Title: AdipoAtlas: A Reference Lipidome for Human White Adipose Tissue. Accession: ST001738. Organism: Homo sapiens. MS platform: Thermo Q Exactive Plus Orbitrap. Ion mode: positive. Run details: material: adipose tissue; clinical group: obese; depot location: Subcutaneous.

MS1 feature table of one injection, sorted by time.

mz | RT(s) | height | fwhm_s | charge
115.076 | 2 | 7.5e5 | 7 | -
198.185 | 4 | 3.4e6 | 7 | -
100.076 | 6 | 1.4e6 | 4 | -
141.091 | 6 | 1.3e6 | 3 | -
225.043 | 8 | 3.3e6 | 8 | -
126.023 | 9 | 1.4e6 | 9 | -
198.185 | 10 | 3.8e6 | 6 | -
100.076 | 10 | 1.6e6 | 4 | -
141.091 | 10 | 1.6e6 | 5 | -
143.107 | 10 | 1.4e6 | 7 | -
170.027 | 10 | 1.3e6 | 11 | -
101.097 | 10 | 1.0e6 | 12 | 1
101.024 | 10 | 9.4e5 | 5 | -
115.076 | 10 | 8.1e5 | 8 | -
208.043 | 10 | 6.3e5 | 5 | -
109.102 | 10 | 9.1e5 | 9 | -
149.023 | 10 | 8.7e5 | 12 | -
101.024 | 13 | 1.2e6 | 2 | -
143.107 | 17 | 9.8e5 | 4 | -
111.081 | 17 | 5.8e5 | 5 | -
149.023 | 18 | 6.8e5 | 3 | -
113.060 | 18 | 8.8e5 | 8 | -
198.185 | 19 | 3.2e6 | 5 | -
101.097 | 19 | 9.6e5 | 4 | -
170.027 | 19 | 1.0e6 | 7 | -
170.027 | 21 | 1.1e6 | 4 | -
126.023 | 21 | 1.0e6 | 4 | -
101.097 | 21 | 9.5e5 | 5 | -
101.024 | 21 | 8.1e5 | 10 | -
111.044 | 22 | 6.8e5 | 3 | -
115.076 | 24 | 6.3e5 | 6 | -
297.082 | 25 | 4.9e6 | 6 | 1
159.030 | 25 | 3.4e6 | 4 | -
100.076 | 25 | 2.8e6 | 4 | -
170.027 | 25 | 2.0e6 | 6 | -
143.107 | 25 | 1.9e6 | 4 | -
119.086 | 25 | 1.7e6 | 12 | -
149.023 | 25 | 1.7e6 | 6 | -
125.096 | 25 | 1.4e6 | 10 | -
109.102 | 25 | 1.4e6 | 15 | -
113.024 | 25 | 1.0e6 | 8 | 1
111.081 | 25 | 1.0e6 | 6 | -
298.082 | 25 | 9.9e5 | 6 | 1
127.039 | 25 | 9.7e5 | 5 | 1
208.043 | 25 | 9.4e5 | 4 | 1
121.065 | 25 | 8.2e5 | 8 | -
207.032 | 25 | 7.2e5 | 4 | -
101.097 | 26 | 1.6e6 | 3 | -
113.060 | 26 | 1.2e6 | 4 | -
111.044 | 26 | 1.0e6 | 5 | 1
115.076 | 26 | 9.7e5 | 5 | -
127.076 | 26 | 9.4e5 | 6 | -
123.117 | 26 | 8.7e5 | 13 | 1
115.112 | 26 | 8.5e5 | 12 | 1
125.060 | 26 | 7.0e5 | 6 | -
101.060 | 26 | 7.0e5 | 9 | -
101.024 | 26 | 1.2e6 | 6 | -
115.039 | 26 | 8.2e5 | 6 | -
125.024 | 26 | 6.6e5 | 13 | -
225.043 | 27 | 5.5e6 | 20 | 1
226.042 | 27 | 8.0e5 | 28 | -
143.107 | 29 | 1.6e6 | 5 | -
125.096 | 29 | 1.2e6 | 6 | 1
113.060 | 29 | 1.2e6 | 4 | -
111.081 | 29 | 1.0e6 | 3 | -
121.065 | 29 | 8.0e5 | 3 | -
215.089 | 29 | 1.9e6 | 10 | -
129.091 | 29 | 1.9e6 | 11 | 1
103.956 | 30 | 4.3e6 | 4 | -
144.102 | 30 | 3.7e6 | 2 | -
234.135 | 30 | 1.6e6 | 3 | -
154.086 | 30 | 1.6e6 | 3 | -
105.954 | 30 | 1.4e6 | 6 | -
144.113 | 30 | 1.4e6 | 2 | -
130.159 | 30 | 1.1e6 | 3 | -
194.154 | 30 | 1.1e6 | 3 | -
277.202 | 30 | 6.0e6 | 2 | -
126.091 | 30 | 5.8e6 | 3 | -
212.176 | 30 | 5.8e6 | 3 | -
145.097 | 30 | 5.7e6 | 2 | -
265.202 | 30 | 5.7e6 | 2 | -
222.196 | 30 | 5.6e6 | 2 | -
163.098 | 30 | 5.4e6 | 3 | -
151.098 | 30 | 5.1e6 | 2 | -
275.186 | 30 | 5.0e6 | 2 | -
227.175 | 30 | 4.8e6 | 3 | -
293.197 | 30 | 4.7e6 | 2 | -
195.124 | 30 | 4.4e6 | 3 | -
264.207 | 30 | 4.4e6 | 2 | -
262.166 | 30 | 4.2e6 | 2 | -
266.223 | 30 | 4.2e6 | 2 | -
199.180 | 30 | 4.1e6 | 2 | -
289.202 | 30 | 4.1e6 | 2 | -
232.156 | 30 | 4.0e6 | 2 | -
295.213 | 30 | 3.9e6 | 2 | -
302.197 | 30 | 3.8e6 | 2 | -
236.212 | 30 | 3.8e6 | 2 | -
288.182 | 30 | 3.8e6 | 2 | -
291.181 | 30 | 3.7e6 | 2 | -
303.218 | 30 | 3.7e6 | 2 | -
170.118 | 30 | 3.7e6 | 3 | -
274.166 | 30 | 3.6e6 | 2 | -
290.197 | 30 | 3.6e6 | 2 | -
218.140 | 30 | 3.6e6 | 2 | -
319.213 | 30 | 3.5e6 | 2 | -
251.150 | 30 | 3.5e6 | 2 | -
100.113 | 30 | 3.5e6 | 2 | -
305.233 | 30 | 3.5e6 | 2 | -
321.228 | 30 | 3.5e6 | 2 | -
140.082 | 30 | 3.5e6 | 3 | -
281.197 | 30 | 3.4e6 | 2 | -
206.140 | 30 | 3.4e6 | 2 | -
267.181 | 30 | 3.4e6 | 2 | -
279.218 | 30 | 3.3e6 | 2 | -
204.124 | 30 | 3.2e6 | 2 | -
160.133 | 30 | 3.2e6 | 2 | -
131.118 | 30 | 3.2e6 | 2 | -
304.213 | 30 | 3.2e6 | 2 | -
264.182 | 30 | 3.2e6 | 2 | -
142.097 | 30 | 3.1e6 | 2 | -
132.102 | 30 | 3.1e6 | 2 | -
175.098 | 30 | 3.1e6 | 2 | -
273.171 | 30 | 3.1e6 | 3 | -
220.156 | 30 | 3.0e6 | 2 | -
184.133 | 30 | 3.0e6 | 3 | -
320.208 | 30 | 3.0e6 | 2 | -
250.166 | 30 | 2.9e6 | 2 | -
292.213 | 30 | 2.7e6 | 2 | -
333.228 | 30 | 2.7e6 | 2 | -
212.164 | 30 | 2.7e6 | 3 | -
318.229 | 30 | 2.7e6 | 2 | -
335.244 | 30 | 2.6e6 | 2 | -
292.238 | 30 | 2.5e6 | 2 | -
255.207 | 30 | 2.5e6 | 2 | -
334.224 | 30 | 2.5e6 | 2 | -
330.229 | 30 | 2.4e6 | 2 | -
228.196 | 30 | 2.4e6 | 2 | -
118.086 | 30 | 2.4e6 | 2 | -
138.091 | 30 | 2.4e6 | 2 | -
260.176 | 30 | 2.4e6 | 2 | -
130.086 | 30 | 2.3e6 | 2 | -
250.228 | 30 | 2.3e6 | 2 | -
346.224 | 30 | 2.3e6 | 2 | -
316.213 | 30 | 2.3e6 | 2 | -
156.102 | 30 | 2.3e6 | 3 | -
309.228 | 30 | 2.3e6 | 2 | -
196.170 | 30 | 2.2e6 | 2 | -
317.234 | 30 | 2.2e6 | 2 | -
190.109 | 30 | 2.2e6 | 2 | -
293.233 | 30 | 2.2e6 | 2 | -
253.227 | 30 | 2.2e6 | 2 | -
319.249 | 30 | 2.1e6 | 2 | -
348.239 | 30 | 2.1e6 | 2 | -
286.166 | 30 | 2.1e6 | 2 | -
168.102 | 30 | 2.1e6 | 3 | -
260.151 | 30 | 2.1e6 | 2 | -
166.123 | 30 | 2.0e6 | 3 | -
332.208 | 30 | 2.0e6 | 2 | -
306.192 | 30 | 2.0e6 | 2 | -
103.087 | 30 | 2.0e6 | 2 | -
332.244 | 30 | 2.0e6 | 2 | -
249.135 | 30 | 1.9e6 | 2 | -
264.243 | 30 | 1.9e6 | 2 | -
128.082 | 30 | 1.8e6 | 3 | -
272.187 | 30 | 1.8e6 | 2 | -
263.223 | 30 | 1.7e6 | 2 | -
166.159 | 30 | 1.7e6 | 2 | -
315.193 | 30 | 1.5e6 | 2 | -
145.986 | 31 | 7.4e5 | 24 | -
214.095 | 32 | 9.0e5 | 26 | -
159.030 | 32 | 6.8e5 | 30 | -
214.084 | 32 | 6.5e5 | 2 | -
118.065 | 33 | 2.3e6 | 17 | -
214.084 | 34 | 7.1e5 | 10 | -
210.058 | 35 | 1.4e6 | 34 | 1
125.986 | 43 | 1.5e6 | 15 | -
214.084 | 45 | 7.0e5 | 10 | -
214.085 | 45 | 6.8e5 | 11 | -
114.092 | 46 | 1.1e6 | 7 | -
125.986 | 47 | 1.5e6 | 5 | -
102.092 | 48 | 3.1e6 | 41 | -
167.013 | 48 | 1.1e6 | 22 | 1
125.986 | 52 | 1.4e6 | 5 | -
288.922 | 53 | 7.2e5 | 21 | -
214.084 | 54 | 6.1e5 | 16 | -
300.202 | 55 | 2.4e6 | 2 | -
469.294 | 56 | 1.3e6 | 7 | -
439.609 | 56 | 8.1e5 | 10 | -
503.795 | 57 | 6.0e5 | 9 | -
672.409 | 57 | 2.9e6 | 8 | -
498.310 | 57 | 2.2e6 | 8 | -
512.986 | 57 | 1.9e6 | 9 | -
613.359 | 57 | 1.1e6 | 7 | -
547.320 | 57 | 1.1e6 | 8 | -
107.967 | 57 | 1.1e6 | 7 | -
490.869 | 57 | 9.8e5 | 5 | -
657.385 | 57 | 8.5e5 | 7 | -
498.979 | 57 | 7.8e5 | 7 | -
487.791 | 57 | 7.4e5 | 6 | 2
562.344 | 58 | 5.5e6 | 8 | 2
